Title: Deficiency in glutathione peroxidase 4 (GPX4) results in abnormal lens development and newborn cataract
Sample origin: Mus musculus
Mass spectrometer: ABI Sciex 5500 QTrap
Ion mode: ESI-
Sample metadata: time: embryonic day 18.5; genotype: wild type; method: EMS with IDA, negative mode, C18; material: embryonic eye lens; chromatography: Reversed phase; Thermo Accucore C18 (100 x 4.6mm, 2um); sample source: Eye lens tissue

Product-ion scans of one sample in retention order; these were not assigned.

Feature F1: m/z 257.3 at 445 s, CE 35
257.5 3%;
257.2 2%;
238.5 15%;
236.4 19%;
216.6 20%;
215.9 7%;
212.2 2%;
211.3 3%;
210.3 13%;
208.5 4%;
196.3 100%;
194.8 4%;
192.3 4%;
188.9 2%;
186.2 4%;
172.6 6%;
170.2 9%;
160.4 2%;
154.3 59%;
153.1 3%;
152.3 16%;
136.3 3%

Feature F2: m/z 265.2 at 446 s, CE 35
245.1 9%;
244.3 100%;
236.4 17%;
224.0 46%;
220.6 36%;
217.1 16%;
216.4 28%;
204.3 48%;
200.4 21%;
194.3 23%;
188.1 5%;
178.3 15%;
172.5 4%;
170.2 11%;
162.1 20%;
156.3 5%;
136.4 10%;
122.4 30%;
112.1 7%;
110.5 39%;
109.2 12%

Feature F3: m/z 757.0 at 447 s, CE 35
756.7 100%;
736.8 44%;
656.5 12%;
636.7 19%;
616.5 26%;
596.6 53%;
552.6 25%;
550.6 14%;
536.5 12%;
518.8 15%;
512.7 30%;
510.6 19%;
502.5 16%;
494.6 14%;
490.4 21%;
484.7 35%;
474.6 13%;
459.4 14%;
452.5 19%;
446.4 14%;
444.5 21%;
440.4 18%;
422.4 14%;
388.6 14%;
366.5 15%;
326.5 19%;
302.6 12%;
300.0 19%

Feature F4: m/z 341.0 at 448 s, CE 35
322.6 13%;
321.8 3%;
320.4 74%;
312.8 4%;
312.1 8%;
300.4 100%;
297.6 15%;
294.3 12%;
282.3 4%;
280.4 73%;
277.3 3%;
276.4 11%;
260.5 24%;
257.9 4%;
256.4 26%;
254.3 19%;
252.7 10%;
252.1 5%;
240.2 3%;
239.3 10%;
238.4 79%;
236.4 74%;
232.3 17%;
224.2 3%;
216.4 69%;
196.9 2%;
196.4 45%;
188.2 4%

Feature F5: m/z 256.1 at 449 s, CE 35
235.6 87%;
228.5 22%;
227.7 26%;
215.5 70%;
213.4 35%;
211.5 50%;
196.1 22%;
194.5 9%;
187.6 17%;
187.2 9%;
172.1 4%;
171.2 100%;
170.3 39%;
169.5 7%;
152.4 17%;
151.3 9%;
104.5 22%

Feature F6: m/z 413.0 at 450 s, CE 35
394.4 24%;
392.4 66%;
372.4 100%;
368.3 7%;
352.4 93%;
348.5 11%;
346.4 10%;
344.8 9%;
332.4 49%;
328.2 13%;
326.8 10%;
324.6 13%;
316.6 16%;
314.1 11%;
312.3 34%;
308.5 37%;
306.4 41%;
304.6 11%;
300.3 10%;
288.1 16%;
268.5 22%;
262.7 8%;
248.3 19%;
246.2 11%;
190.8 6%;
174.5 12%;
170.3 7%;
112.1 7%

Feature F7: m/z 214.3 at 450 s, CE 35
157.3 5%;
156.2 17%;
155.4 100%;
130.3 5%

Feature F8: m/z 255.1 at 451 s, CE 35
237.3 15%;
236.4 42%;
234.4 78%;
214.6 25%;
214.1 11%;
210.5 22%;
208.2 12%;
206.2 20%;
204.2 15%;
194.1 21%;
186.3 27%;
182.7 19%;
178.2 17%;
171.1 17%;
170.4 100%;
158.5 10%;
152.2 23%;
150.3 35%;
142.4 46%;
116.3 12%;
110.4 12%

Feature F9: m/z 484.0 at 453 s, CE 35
465.3 23%;
463.5 100%;
443.4 33%;
437.4 18%;
423.5 34%;
419.5 33%;
403.4 28%;
397.5 26%;
395.2 23%;
383.4 29%;
379.3 38%;
377.4 18%;
375.4 50%;
363.4 19%;
359.4 43%;
339.5 62%;
335.3 22%;
333.2 22%;
327.4 23%;
323.5 21%;
319.3 52%;
311.5 88%;
310.6 83%;
309.6 23%;
303.5 21%;
229.5 21%;
212.5 23%;
164.5 17%

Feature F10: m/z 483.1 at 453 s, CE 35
462.4 31%;
442.4 65%;
422.3 66%;
418.4 16%;
416.3 14%;
402.4 32%;
394.5 14%;
382.4 12%;
378.4 41%;
376.3 17%;
362.5 16%;
358.4 65%;
356.5 19%;
354.4 32%;
342.4 15%;
338.4 68%;
334.4 18%;
332.5 19%;
330.2 16%;
326.4 20%;
320.5 16%;
318.5 100%;
316.4 29%;
314.3 22%;
310.5 12%;
308.4 19%;
300.3 14%;
298.3 48%

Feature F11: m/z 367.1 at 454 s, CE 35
367.3 22%;
348.6 17%;
347.3 10%;
346.4 72%;
338.4 5%;
328.3 6%;
326.4 56%;
322.5 21%;
320.4 5%;
306.4 100%;
302.4 14%;
298.4 23%;
292.2 11%;
282.4 10%;
274.3 11%;
266.5 10%;
262.3 19%;
242.4 22%;
240.4 15%;
234.1 7%;
222.4 21%;
215.0 6%;
202.3 14%;
194.3 12%;
190.2 5%;
178.3 15%;
168.4 8%;
148.4 14%

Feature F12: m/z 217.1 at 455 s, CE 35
217.4 41%;
196.9 11%;
196.3 100%;
188.3 13%;
176.9 37%;
176.4 34%;
173.3 19%;
172.2 25%;
167.0 8%;
166.2 4%;
157.0 24%;
156.4 83%;
152.4 65%;
148.3 32%;
140.3 64%;
138.4 24%;
132.3 44%;
128.5 19%;
126.5 15%;
114.0 8%;
112.3 14%;
110.1 6%

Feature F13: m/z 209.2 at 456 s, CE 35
188.4 81%;
180.4 70%;
172.4 34%;
170.2 2%;
168.2 100%;
164.3 81%;
162.4 11%;
160.3 10%;
148.4 34%;
145.0 25%;
144.4 88%;
142.4 53%;
140.4 44%;
136.3 17%;
128.1 5%;
124.2 40%;
120.4 73%;
118.3 12%;
104.2 19%

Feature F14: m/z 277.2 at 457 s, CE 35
258.4 7%;
256.4 52%;
236.5 21%;
236.2 3%;
235.9 3%;
234.3 9%;
233.2 4%;
232.6 13%;
228.7 12%;
216.3 37%;
214.8 8%;
212.4 53%;
211.0 5%;
210.3 3%;
208.1 6%;
205.2 3%;
204.5 8%;
192.3 100%;
188.3 18%;
172.3 10%;
170.3 11%;
168.5 7%;
160.1 3%;
124.3 8%;
116.4 8%;
112.1 2%

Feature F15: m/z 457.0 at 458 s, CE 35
438.4 14%;
436.4 100%;
418.3 37%;
416.4 78%;
396.5 90%;
392.5 17%;
376.2 55%;
372.5 40%;
370.6 15%;
368.4 30%;
356.6 90%;
354.3 19%;
352.5 55%;
350.4 21%;
348.4 53%;
336.5 55%;
332.3 32%;
330.5 39%;
324.4 21%;
312.4 55%;
310.3 37%;
308.6 68%;
304.4 22%;
302.4 13%;
292.2 17%;
290.4 26%;
248.6 21%;
152.9 16%

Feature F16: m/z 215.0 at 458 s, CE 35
194.2 34%;
166.3 32%;
157.1 54%;
156.3 100%;
155.6 31%;
155.2 24%;
154.2 28%;
122.2 8%

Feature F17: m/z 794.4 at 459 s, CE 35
794.7 100%;
753.8 62%;
734.8 35%;
726.7 65%;
633.7 76%;
590.7 62%;
570.5 46%;
564.6 35%;
511.6 86%;
494.4 65%;
486.4 38%;
473.3 81%;
468.4 81%;
454.5 46%;
440.4 46%;
416.5 59%;
414.5 41%;
408.3 35%;
390.5 32%;
368.6 89%;
356.4 73%;
342.3 35%;
337.5 32%;
322.6 32%;
321.6 89%;
315.5 68%;
310.6 49%;
171.8 81%

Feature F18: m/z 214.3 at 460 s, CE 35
157.7 7%;
157.1 3%;
156.2 18%;
155.4 100%

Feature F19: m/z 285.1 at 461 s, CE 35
266.6 33%;
264.3 96%;
246.2 23%;
244.4 100%;
236.1 9%;
224.3 41%;
222.7 18%;
220.4 16%;
216.3 66%;
214.5 16%;
211.0 6%;
210.3 42%;
198.5 29%;
192.6 19%;
180.3 40%;
178.0 11%;
176.1 10%;
174.2 6%;
160.2 19%;
154.2 45%;
152.2 46%;
132.3 30%;
116.0 5%

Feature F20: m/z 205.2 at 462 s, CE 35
205.4 18%;
184.4 51%;
176.2 32%;
164.4 100%;
162.3 5%;
161.0 4%;
160.3 8%;
154.3 25%;
145.0 6%;
144.3 20%;
140.3 20%;
136.4 13%;
128.4 7%;
121.3 6%;
120.3 58%;
118.2 5%;
116.3 63%

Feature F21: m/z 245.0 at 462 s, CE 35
245.2 4%;
226.7 7%;
225.3 1%;
224.4 32%;
216.3 16%;
204.6 22%;
204.1 26%;
198.3 1%;
196.4 8%;
184.0 6%;
180.3 100%;
178.7 5%;
172.2 1%;
168.3 1%;
142.3 3%;
136.2 5%;
120.4 5%;
118.2 2%

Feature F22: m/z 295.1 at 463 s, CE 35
277.0 22%;
276.3 47%;
274.5 67%;
266.3 20%;
254.4 100%;
250.5 11%;
234.9 11%;
234.2 44%;
230.4 55%;
228.4 9%;
226.6 31%;
214.5 24%;
210.5 51%;
210.0 9%;
204.4 18%;
196.8 38%;
182.4 65%;
178.1 16%;
164.3 13%;
146.3 18%;
144.3 15%;
118.3 31%;
116.4 15%

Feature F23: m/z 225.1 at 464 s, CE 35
206.7 7%;
205.0 18%;
204.4 100%;
196.3 6%;
184.4 19%;
180.7 23%;
179.4 5%;
178.2 10%;
176.5 6%;
165.0 7%;
164.1 14%;
160.8 7%;
160.3 15%;
158.2 2%;
156.3 4%;
154.7 13%;
140.2 3%;
128.1 10%;
122.3 4%;
120.4 10%;
116.5 16%;
110.5 4%

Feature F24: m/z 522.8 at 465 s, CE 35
522.5 100%;
504.8 14%;
502.5 37%;
482.4 34%;
462.5 23%;
458.4 10%;
442.3 22%;
436.7 12%;
418.3 11%;
414.5 15%;
402.4 12%;
398.4 24%;
394.4 11%;
390.4 26%;
382.4 16%;
378.4 63%;
376.4 21%;
358.4 33%;
354.5 15%;
352.6 10%;
346.4 10%;
338.4 25%;
330.4 11%;
318.4 15%;
314.5 13%;
310.4 14%;
302.4 9%;
300.4 13%

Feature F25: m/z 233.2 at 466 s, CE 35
214.2 100%;
212.4 20%;
204.2 14%;
192.5 15%;
188.2 3%;
186.4 53%;
172.3 12%;
166.3 29%;
128.5 8%;
116.3 17%

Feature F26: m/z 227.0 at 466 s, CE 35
208.7 2%;
206.4 63%;
198.7 3%;
187.2 12%;
186.5 18%;
183.0 6%;
182.2 3%;
180.7 6%;
178.4 14%;
170.8 4%;
166.3 10%;
164.4 11%;
163.2 5%;
162.3 83%;
158.5 8%;
154.1 5%;
143.0 9%;
142.3 100%;
140.1 1%;
139.0 3%;
138.2 7%;
134.1 13%;
122.4 4%;
110.2 5%;
108.3 2%

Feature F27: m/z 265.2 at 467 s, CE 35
245.8 10%;
245.5 10%;
244.4 54%;
237.6 17%;
224.4 38%;
220.4 24%;
218.6 10%;
216.3 100%;
215.8 4%;
204.5 27%;
192.3 6%;
178.2 4%;
160.9 2%;
160.3 15%;
154.4 10%;
123.3 13%;
112.3 10%;
110.4 42%;
109.4 11%

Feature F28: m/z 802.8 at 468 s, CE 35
802.8 100%;
782.7 17%;
702.5 18%;
662.7 11%;
654.7 11%;
638.6 17%;
618.5 15%;
598.7 10%;
578.4 32%;
572.6 15%;
545.7 10%;
536.4 15%;
518.6 9%;
514.7 22%;
506.6 25%;
502.6 12%;
498.6 15%;
488.4 15%;
474.6 18%;
470.5 26%;
464.5 15%;
462.6 21%;
436.6 38%;
418.4 26%;
416.4 13%;
394.4 13%;
326.5 18%;
316.6 10%

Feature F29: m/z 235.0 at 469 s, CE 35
235.3 12%;
216.3 47%;
214.4 83%;
194.3 100%;
191.0 7%;
189.6 8%;
188.8 6%;
187.0 8%;
186.4 16%;
178.3 12%;
175.3 9%;
174.5 12%;
171.4 17%;
170.3 44%;
167.0 4%;
166.5 14%;
166.1 22%;
150.3 50%;
142.1 7%;
134.1 8%;
132.4 7%;
130.4 27%;
128.3 21%;
108.1 19%;
102.6 7%

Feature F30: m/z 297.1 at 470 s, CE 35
278.8 8%;
278.2 4%;
276.5 100%;
257.3 10%;
256.3 87%;
255.7 4%;
249.9 5%;
248.5 29%;
237.2 6%;
236.4 27%;
232.4 58%;
230.4 15%;
228.4 28%;
216.5 36%;
214.0 11%;
212.3 26%;
210.9 8%;
210.3 9%;
208.5 24%;
192.2 28%;
188.2 10%;
185.2 6%;
181.9 5%;
174.6 15%;
168.2 14%;
160.8 16%;
146.4 23%;
124.2 29%
